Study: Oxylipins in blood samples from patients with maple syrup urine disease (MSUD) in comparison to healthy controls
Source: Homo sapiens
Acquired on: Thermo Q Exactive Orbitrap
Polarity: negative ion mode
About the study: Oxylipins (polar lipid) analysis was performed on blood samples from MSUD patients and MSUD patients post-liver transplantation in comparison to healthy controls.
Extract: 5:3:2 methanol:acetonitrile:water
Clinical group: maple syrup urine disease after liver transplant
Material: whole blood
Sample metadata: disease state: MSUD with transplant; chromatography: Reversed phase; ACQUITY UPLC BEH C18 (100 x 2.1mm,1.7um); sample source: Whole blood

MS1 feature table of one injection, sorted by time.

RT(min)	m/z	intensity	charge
0.62	380.017	1.5e5	-
0.62	162.912	1.5e5	-
0.62	476.703	1.5e5	-
0.62	552.634	1.4e5	-
0.62	143.034	3.9e5	-
0.62	181.071	3.2e5	-
0.62	338.067	2.7e5	-
0.62	142.914	2.6e5	-
0.62	202.988	2.5e5	-
0.62	203.082	2.0e5	-
0.62	192.975	1.8e5	-
0.62	213.017	1.5e5	-
0.63	131.035	3.7e5	-
0.63	429.059	2.4e5	-
0.64	446.936	3.9e5	-
0.64	356.993	3.9e5	-
0.64	410.713	3.3e5	-
0.64	434.904	3.2e5	-
0.64	410.977	3.2e5	-
0.64	450.878	3.0e5	-
0.64	486.643	2.8e5	-
0.64	558.065	2.8e5	-
0.64	463.979	2.8e5	-
0.64	414.797	2.8e5	-
0.64	214.048	2.6e5	-
0.64	464.908	2.4e5	-
0.64	370.896	2.3e5	-
0.64	194.860	2.0e5	-
0.64	266.808	1.9e5	-
0.64	154.918	1.9e5	-
0.64	392.743	1.9e5	-
0.64	430.962	1.9e5	-
0.64	517.111	1.6e5	-
0.64	543.945	1.6e5	-
0.64	209.066	4.1e5	-
0.64	484.910	4.0e5	-
0.64	164.071	3.8e5	-
0.64	180.930	3.6e5	-
0.64	671.083	2.8e5	-
0.64	556.845	2.8e5	-
